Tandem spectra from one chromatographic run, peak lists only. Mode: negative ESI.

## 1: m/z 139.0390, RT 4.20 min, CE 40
{51.0762, 100}
{64.4638, 87}
{91.3025, 77}
{92.7043, 89}

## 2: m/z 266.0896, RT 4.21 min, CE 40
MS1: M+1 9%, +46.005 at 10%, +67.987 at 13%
{81.9902, 6}
{90.0640, 5}
{108.0197, 7}
{133.0158, 21}
{150.0411, 100}
{176.0581, 12}
{217.7616, 10}
{217.7872, 28}
{219.8452, 47}
{266.0895, 91}

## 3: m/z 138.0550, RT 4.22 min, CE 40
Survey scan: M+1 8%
{62.3888, 100}
{81.7880, 64}
{82.1601, 64}

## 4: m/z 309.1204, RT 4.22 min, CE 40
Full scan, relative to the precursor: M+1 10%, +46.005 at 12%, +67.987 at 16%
{59.0128, 15}
{104.9531, 24}
{146.0826, 38}
{215.7893, 20}
{267.8492, 12}
{309.1188, 100}

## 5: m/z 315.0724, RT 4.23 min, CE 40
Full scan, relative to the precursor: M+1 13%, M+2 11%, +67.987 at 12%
{64.9756, 16}
{108.0206, 79}
{109.0292, 25}
{118.1559, 13}
{152.0124, 59}
{153.0203, 31}
{210.2187, 16}
{211.7927, 16}
{301.0081, 26}
{309.9106, 18}
{315.0734, 100}

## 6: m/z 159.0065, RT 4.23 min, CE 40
{59.0129, 1}
{68.9950, 3}
{70.9977, 6}
{71.0130, 2}
{73.0290, 3}
{85.0290, 1}
{86.9926, 12}
{87.0079, 1}
{92.9956, 3}
{97.0289, 2}
{97.0652, 2}
{99.0085, 4}
{102.9875, 31}
{111.0086, 3}
{113.0245, 1}
{114.9875, 8}
{129.0197, 3}
{130.9825, 100}

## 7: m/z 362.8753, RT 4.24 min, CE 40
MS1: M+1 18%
{88.0656, 50}
{214.9805, 100}
{278.0101, 56}
{300.9970, 80}

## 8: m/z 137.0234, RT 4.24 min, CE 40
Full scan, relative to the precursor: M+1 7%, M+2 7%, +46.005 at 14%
{62.3807, 93}
{83.3214, 100}
{98.6760, 80}
{107.8777, 82}
{122.0053, 85}
{124.0369, 84}
{130.2504, 92}
{134.2508, 84}

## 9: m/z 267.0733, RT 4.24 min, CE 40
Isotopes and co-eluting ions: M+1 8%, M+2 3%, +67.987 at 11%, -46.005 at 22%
{135.0302, 100}
{151.0269, 14}
{198.9377, 7}

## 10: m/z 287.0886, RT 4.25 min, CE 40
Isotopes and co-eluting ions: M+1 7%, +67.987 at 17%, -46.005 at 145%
{56.4991, 7}
{62.4122, 11}
{67.4571, 8}
{76.2878, 7}
{84.2083, 8}
{87.2311, 9}
{88.6338, 9}
{157.0787, 10}
{185.2740, 7}
{214.3250, 100}
{214.3507, 14}
{241.0862, 25}
{275.8906, 8}

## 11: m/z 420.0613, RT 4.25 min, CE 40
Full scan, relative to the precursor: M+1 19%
{96.9596, 80}
{234.7421, 38}
{274.9858, 28}
{300.9916, 100}
{311.1063, 30}

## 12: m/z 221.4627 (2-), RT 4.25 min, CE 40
{61.5798, 11}
{94.0520, 12}
{113.0012, 12}
{126.1831, 12}
{149.5432, 11}
{153.0175, 14}
{172.1581, 12}
{174.9199, 49}
{176.9343, 15}
{192.9284, 100}
{202.9162, 19}
{206.0243, 18}
{217.9688, 17}
{219.6606, 12}
{233.6827, 11}
{258.7615, 11}
{300.9885, 15}
{322.3786, 11}

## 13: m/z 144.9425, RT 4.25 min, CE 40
{54.6847, 87}
{62.3776, 100}
{71.4766, 85}
{78.7118, 73}
{87.2878, 77}
{119.6698, 72}
{124.3268, 73}

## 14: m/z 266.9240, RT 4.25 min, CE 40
{79.0387, 8}
{135.0300, 100}
{151.0267, 19}
{151.0447, 10}
{182.0462, 10}
{198.2168, 8}
{198.9370, 18}
{216.0754, 76}

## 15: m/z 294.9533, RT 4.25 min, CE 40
{59.0129, 73}
{71.0131, 44}
{89.0238, 49}
{130.9837, 52}
{132.9299, 28}
{158.9789, 100}
{164.9276, 42}

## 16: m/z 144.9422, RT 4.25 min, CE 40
{53.3519, 92}
{119.1491, 100}

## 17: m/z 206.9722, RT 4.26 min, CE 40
{53.9272, 1}
{59.0130, 2}
{71.8813, 2}
{73.0288, 4}
{75.0021, 13}
{87.0837, 2}
{92.9954, 2}
{107.1327, 2}
{118.9919, 62}
{139.0017, 2}
{161.0444, 15}
{162.9596, 3}
{162.9821, 100}
{177.0211, 3}
{192.0436, 2}
{206.9720, 46}

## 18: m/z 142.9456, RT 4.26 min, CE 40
{50.7714, 93}
{62.3685, 100}
{70.9392, 84}
{73.2454, 86}
{82.7729, 75}
{100.8754, 82}
{124.2881, 82}

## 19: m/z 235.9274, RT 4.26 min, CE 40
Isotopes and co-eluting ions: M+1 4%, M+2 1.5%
{50.0089, 9}
{103.9196, 10}
{152.9977, 12}
{215.8652, 100}
{218.8622, 12}

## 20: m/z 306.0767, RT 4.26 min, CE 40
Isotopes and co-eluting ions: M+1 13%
{62.3721, 18}
{121.4537, 13}
{144.0459, 25}
{161.2929, 14}
{217.4707, 100}
{301.0020, 30}

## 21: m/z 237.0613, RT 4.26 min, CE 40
{56.0864, 10}
{103.9201, 18}
{104.9206, 13}
{216.9740, 100}

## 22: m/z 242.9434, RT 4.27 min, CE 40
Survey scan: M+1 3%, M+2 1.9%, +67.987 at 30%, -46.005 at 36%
{59.9811, 2}
{74.0199, 2}
{87.0080, 3}
{118.9650, 13}
{119.8919, 2}
{146.9602, 73}
{174.9553, 100}
{215.8684, 7}
{215.8951, 14}

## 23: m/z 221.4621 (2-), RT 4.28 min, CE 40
{62.3324, 11}
{69.8514, 12}
{92.9952, 13}
{95.5077, 11}
{101.0236, 15}
{108.3035, 11}
{153.0176, 21}
{162.2647, 12}
{174.9176, 55}
{176.9364, 12}
{192.9283, 100}
{193.9296, 12}
{202.9158, 22}
{217.9111, 14}
{248.1061, 11}
{300.9980, 14}
{302.5648, 11}
{353.5398, 12}

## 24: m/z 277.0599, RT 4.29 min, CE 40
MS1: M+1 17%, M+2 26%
{54.4042, 22}
{62.3501, 30}
{106.9179, 24}
{110.1787, 25}
{111.2422, 25}
{220.8136, 100}
{220.8358, 45}

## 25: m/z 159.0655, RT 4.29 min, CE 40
{59.0128, 1}
{68.9951, 3}
{70.9976, 6}
{71.0130, 2}
{73.0288, 3}
{85.0290, 1}
{86.9926, 12}
{87.0086, 2}
{92.9945, 4}
{97.0655, 2}
{99.0085, 2}
{101.0241, 2}
{102.9875, 31}
{111.0081, 2}
{114.9875, 10}
{129.0196, 3}
{130.9825, 100}
{159.0676, 3}

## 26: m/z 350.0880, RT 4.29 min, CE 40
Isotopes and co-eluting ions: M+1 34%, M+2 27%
{121.0488, 21}
{144.0344, 21}
{144.0463, 69}
{150.0423, 43}
{216.9076, 100}
{216.9342, 51}
{270.9547, 17}
{282.0876, 34}
{300.9616, 19}
{300.9988, 43}

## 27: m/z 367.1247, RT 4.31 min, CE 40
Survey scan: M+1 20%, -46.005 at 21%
{62.3558, 44}
{65.7172, 31}
{70.8745, 29}
{219.6824, 88}
{219.7071, 100}
{234.3737, 43}
{300.9958, 59}

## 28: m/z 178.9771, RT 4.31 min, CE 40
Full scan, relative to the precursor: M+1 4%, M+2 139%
{59.0130, 4}
{71.0130, 4}
{86.9600, 1}
{87.0082, 2}
{89.0239, 4}
{90.9236, 2}
{90.9970, 44}
{92.9950, 4}
{122.9583, 6}
{134.9142, 2}
{134.9869, 100}
{135.0447, 1}
{136.0169, 2}
{150.9534, 17}
{151.0398, 2}
{161.0459, 2}
{164.0113, 2}
{178.9789, 35}

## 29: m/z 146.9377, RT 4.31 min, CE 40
{64.0344, 94}
{73.1543, 100}
{81.3023, 95}
{94.6842, 91}

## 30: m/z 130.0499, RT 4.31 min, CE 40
{54.4820, 69}
{56.3208, 73}
{56.8446, 63}
{67.5669, 72}
{85.8820, 70}
{115.8190, 67}
{116.9467, 92}
{117.5887, 100}

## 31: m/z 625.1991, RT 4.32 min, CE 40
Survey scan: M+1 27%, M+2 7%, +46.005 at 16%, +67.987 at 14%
{125.0253, 36}
{180.9058, 32}
{300.9727, 91}
{301.0134, 100}
{320.1329, 37}
{620.9172, 39}

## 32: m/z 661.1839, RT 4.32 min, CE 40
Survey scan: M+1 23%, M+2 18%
{274.2035, 51}
{300.9807, 100}
{357.7970, 45}
{506.8265, 46}
{527.3860, 43}
{559.2583, 49}

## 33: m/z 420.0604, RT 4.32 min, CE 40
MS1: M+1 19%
{56.9945, 25}
{79.0258, 28}
{96.9601, 100}
{300.9964, 60}

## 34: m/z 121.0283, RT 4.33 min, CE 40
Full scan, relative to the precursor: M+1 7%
{78.7098, 6}
{87.0752, 5}
{121.0284, 100}

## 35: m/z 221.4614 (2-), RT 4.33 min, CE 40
{62.0515, 13}
{62.4037, 15}
{69.5933, 12}
{75.9738, 13}
{101.0242, 15}
{107.7934, 14}
{113.0021, 14}
{128.1075, 13}
{153.0180, 26}
{164.5325, 13}
{174.9195, 46}
{176.9353, 13}
{192.9282, 100}
{202.9147, 23}
{217.9449, 14}
{300.9890, 15}

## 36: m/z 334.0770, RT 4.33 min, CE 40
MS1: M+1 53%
{61.3103, 25}
{85.4503, 29}
{94.6409, 27}
{95.7855, 30}
{150.0426, 59}
{172.6995, 30}
{197.9486, 29}
{215.3979, 56}
{221.4784, 72}
{221.4999, 54}
{266.0939, 100}

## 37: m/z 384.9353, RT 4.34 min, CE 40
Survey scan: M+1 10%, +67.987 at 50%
{59.0302, 9}
{112.9855, 36}
{211.7702, 10}
{215.1966, 25}
{215.2215, 100}
{244.8024, 11}
{300.9753, 15}
{371.7059, 11}

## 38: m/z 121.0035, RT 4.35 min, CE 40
{53.3925, 47}
{56.4307, 52}
{57.9243, 45}
{62.3960, 100}
{69.1413, 56}
{87.6328, 49}
{108.2933, 57}

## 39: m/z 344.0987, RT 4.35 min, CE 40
{111.0919, 54}
{215.2142, 100}
{267.9070, 57}
{300.9908, 86}
{344.0999, 94}

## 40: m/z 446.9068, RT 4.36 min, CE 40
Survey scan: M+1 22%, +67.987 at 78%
{146.9619, 72}
{174.9564, 100}
{200.8093, 38}
{214.0303, 41}
{214.0842, 83}
{238.0470, 48}
{242.9425, 45}
{246.7475, 44}
{300.9908, 95}
{313.2398, 46}
{403.4208, 43}

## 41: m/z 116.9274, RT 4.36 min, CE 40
{55.0446, 23}
{55.7964, 19}
{62.3698, 35}
{71.7824, 22}
{85.4270, 21}
{99.9260, 25}
{116.9274, 100}

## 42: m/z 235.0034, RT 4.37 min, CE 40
{52.0210, 38}
{112.1024, 35}
{130.9957, 52}
{138.9293, 42}
{166.9243, 100}
{235.0034, 45}

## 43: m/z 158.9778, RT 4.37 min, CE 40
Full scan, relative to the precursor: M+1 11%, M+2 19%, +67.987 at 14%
{59.0129, 1}
{68.9948, 2}
{70.9977, 5}
{71.0130, 1}
{73.0289, 2}
{85.0290, 2}
{86.9927, 11}
{92.9956, 3}
{97.0652, 2}
{99.0087, 2}
{101.0238, 1}
{102.9875, 37}
{111.0087, 3}
{113.0243, 1}
{114.9874, 6}
{129.0193, 2}
{130.9825, 100}
{158.9796, 6}

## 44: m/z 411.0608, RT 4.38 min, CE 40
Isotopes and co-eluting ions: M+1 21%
{96.9600, 100}
{155.0936, 35}
{185.2114, 32}
{300.9986, 56}
{335.7936, 35}

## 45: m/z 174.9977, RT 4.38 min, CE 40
{102.9700, 1}
{118.9651, 30}
{131.0704, 1}
{146.9602, 100}
{146.9879, 1}
{160.9759, 1}

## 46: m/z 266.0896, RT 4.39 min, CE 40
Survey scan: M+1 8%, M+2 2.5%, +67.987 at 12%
{50.9760, 4}
{54.9250, 4}
{107.0361, 4}
{108.0200, 8}
{133.0145, 31}
{150.0413, 100}
{176.0593, 14}
{217.7727, 31}
{219.8462, 25}
{227.2081, 5}
{266.0897, 97}

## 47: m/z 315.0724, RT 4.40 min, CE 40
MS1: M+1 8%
{108.0205, 64}
{109.0296, 20}
{152.0123, 46}
{153.0199, 27}
{176.7855, 11}
{300.9657, 14}
{301.0017, 38}
{315.0726, 100}

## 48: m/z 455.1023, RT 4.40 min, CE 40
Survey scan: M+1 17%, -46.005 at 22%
{82.0611, 46}
{213.9614, 58}
{214.0050, 51}
{214.0246, 100}
{300.9923, 81}
{372.1571, 41}
{417.4586, 47}

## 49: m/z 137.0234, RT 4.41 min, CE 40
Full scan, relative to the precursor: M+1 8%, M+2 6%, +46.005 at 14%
{64.7406, 84}
{69.4055, 83}
{72.1853, 94}
{74.6614, 95}
{78.3422, 100}

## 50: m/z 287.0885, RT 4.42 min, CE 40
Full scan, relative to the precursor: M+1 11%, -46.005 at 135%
{157.0779, 100}
{216.1842, 50}
{219.0792, 61}
{241.0858, 92}

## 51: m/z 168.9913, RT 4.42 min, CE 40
{71.0130, 16}
{96.9605, 36}
{97.0293, 57}
{112.9563, 31}
{120.9904, 30}
{124.8858, 36}
{124.9591, 57}
{125.0243, 42}
{125.0605, 23}
{140.9244, 30}
{140.9517, 43}
{168.9921, 100}

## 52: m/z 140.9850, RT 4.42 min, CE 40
{52.4175, 53}
{62.3946, 100}
{67.3835, 51}
{71.2255, 52}
{126.9096, 52}

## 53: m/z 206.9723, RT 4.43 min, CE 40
{59.0129, 2}
{73.0284, 3}
{75.0019, 13}
{78.9582, 3}
{92.9951, 3}
{94.9928, 2}
{118.9919, 63}
{146.9877, 2}
{161.0450, 16}
{162.9587, 3}
{162.9819, 100}
{177.0202, 2}
{192.0439, 4}
{199.9201, 2}
{206.9718, 44}

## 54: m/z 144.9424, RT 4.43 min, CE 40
{52.8106, 84}
{57.0221, 85}
{57.7939, 88}
{64.7860, 100}
{87.1441, 77}
{113.8496, 92}
{136.5728, 94}

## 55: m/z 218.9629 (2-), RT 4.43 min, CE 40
{56.3663, 6}
{61.8888, 6}
{75.0075, 7}
{89.0230, 36}
{150.9468, 8}
{151.0387, 8}
{154.9475, 19}
{157.0760, 100}
{162.9463, 6}
{170.9619, 12}
{172.9601, 16}
{172.9776, 26}
{188.9716, 8}
{190.9333, 8}
{190.9860, 40}
{201.0680, 9}
{221.4840, 22}
{301.0000, 10}

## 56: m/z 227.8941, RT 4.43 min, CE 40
{122.0832, 12}
{131.9860, 17}
{147.1867, 11}
{159.9813, 15}
{183.1372, 12}
{214.0201, 100}
{214.0458, 79}

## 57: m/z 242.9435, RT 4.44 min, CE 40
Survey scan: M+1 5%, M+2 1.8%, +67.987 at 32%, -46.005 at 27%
{80.9878, 2}
{118.9650, 13}
{146.9602, 70}
{174.9553, 100}
{214.7606, 5}
{214.7865, 18}

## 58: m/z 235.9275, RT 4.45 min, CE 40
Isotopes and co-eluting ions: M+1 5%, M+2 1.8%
{60.0560, 12}
{103.9202, 17}
{125.0028, 13}
{132.9914, 18}
{152.9976, 16}
{215.8665, 36}
{215.8922, 100}

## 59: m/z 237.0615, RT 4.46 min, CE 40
{92.6922, 36}
{93.0454, 28}
{96.2772, 28}
{103.9196, 41}
{158.7961, 27}
{160.2946, 28}
{221.4840, 100}

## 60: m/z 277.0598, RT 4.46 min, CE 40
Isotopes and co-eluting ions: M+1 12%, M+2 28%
{62.4004, 14}
{64.0367, 7}
{68.6764, 7}
{76.7178, 8}
{116.8188, 9}
{145.0078, 8}
{145.3368, 8}
{160.6478, 8}
{214.9850, 100}
{254.5836, 9}

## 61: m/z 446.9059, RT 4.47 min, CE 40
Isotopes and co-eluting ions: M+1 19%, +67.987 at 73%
{79.8769, 15}
{146.9615, 19}
{161.1014, 15}
{174.9572, 45}
{219.1172, 100}
{242.9454, 18}
{301.0000, 16}

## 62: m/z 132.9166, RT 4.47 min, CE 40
{98.5982, 100}

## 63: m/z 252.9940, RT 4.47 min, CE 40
{120.9904, 17}
{216.9095, 100}
{216.9347, 39}
{252.9965, 19}

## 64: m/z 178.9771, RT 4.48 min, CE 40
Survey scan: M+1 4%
{59.0131, 5}
{71.0131, 4}
{78.9581, 2}
{87.0078, 2}
{89.0236, 3}
{90.9241, 2}
{90.9970, 36}
{92.9953, 5}
{110.9758, 2}
{122.9594, 5}
{130.9946, 1}
{134.9870, 100}
{136.0163, 2}
{150.9533, 19}
{151.0410, 2}
{161.0461, 2}
{164.0109, 2}
{178.9790, 29}

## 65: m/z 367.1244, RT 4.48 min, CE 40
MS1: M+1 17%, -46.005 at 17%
{59.0129, 31}
{59.0288, 24}
{70.0976, 33}
{74.9545, 24}
{76.9736, 26}
{117.0561, 28}
{249.0645, 42}
{300.9983, 55}
{367.1292, 100}

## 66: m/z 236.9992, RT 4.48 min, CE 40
{62.4032, 50}
{128.3787, 34}
{151.0398, 37}
{152.9975, 52}
{221.4768, 100}

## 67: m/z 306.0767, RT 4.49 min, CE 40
{66.9284, 7}
{82.9107, 8}
{137.0167, 8}
{144.0458, 30}
{213.2337, 100}
{213.2599, 66}
{232.2662, 8}
{284.3283, 9}
{290.8239, 8}
{301.0062, 34}

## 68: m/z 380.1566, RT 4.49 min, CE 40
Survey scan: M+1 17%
{245.8593, 20}
{300.9757, 100}
{301.0178, 49}
{380.1598, 52}

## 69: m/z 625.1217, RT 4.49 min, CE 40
{59.0128, 73}
{71.0130, 60}
{125.0240, 54}
{179.0578, 58}
{195.0950, 57}
{300.9901, 100}
{494.5484, 60}
{555.0764, 54}

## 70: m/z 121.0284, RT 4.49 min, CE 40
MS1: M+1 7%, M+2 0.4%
{74.6385, 5}
{84.0375, 5}
{96.5395, 5}
{121.0284, 100}

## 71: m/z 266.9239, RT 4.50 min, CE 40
{95.9031, 13}
{150.0429, 33}
{151.0273, 63}
{151.0457, 36}
{198.9368, 22}
{217.8049, 100}
{246.2067, 14}

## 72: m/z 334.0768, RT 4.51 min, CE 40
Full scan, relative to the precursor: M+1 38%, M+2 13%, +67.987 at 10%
{53.0202, 12}
{57.9854, 12}
{83.0790, 15}
{150.0412, 75}
{227.7488, 13}
{266.0901, 100}
{300.9890, 13}
{334.0789, 16}

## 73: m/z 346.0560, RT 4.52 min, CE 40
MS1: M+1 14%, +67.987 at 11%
{78.9579, 100}
{218.8755, 82}
{233.9284, 17}
{285.6886, 18}
{301.0005, 31}
{346.0602, 60}

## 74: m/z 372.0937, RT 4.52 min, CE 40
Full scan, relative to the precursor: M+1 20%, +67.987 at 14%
{85.0289, 16}
{122.0248, 50}
{215.2312, 100}
{215.2569, 37}
{249.0619, 60}
{301.0044, 31}
{372.0990, 53}

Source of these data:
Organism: Triticum aestivum
Acquired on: Thermo Q Exactive HF-X Orbitrap
Preparation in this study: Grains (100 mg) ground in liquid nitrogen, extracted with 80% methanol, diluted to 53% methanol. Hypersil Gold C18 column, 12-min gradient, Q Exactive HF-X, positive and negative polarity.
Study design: Two high-quality wheat cultivars with different processing quality were compared by untargeted metabolomics of mature grains. The design compares cultivar ZM7698 with ZM22 (the control), with six replicates each, in positive and negative ionisation modes.
Extract: 80% methanol
Method: negative polarity, C18
Strain: Zhengmai 7698
Material: grain
Data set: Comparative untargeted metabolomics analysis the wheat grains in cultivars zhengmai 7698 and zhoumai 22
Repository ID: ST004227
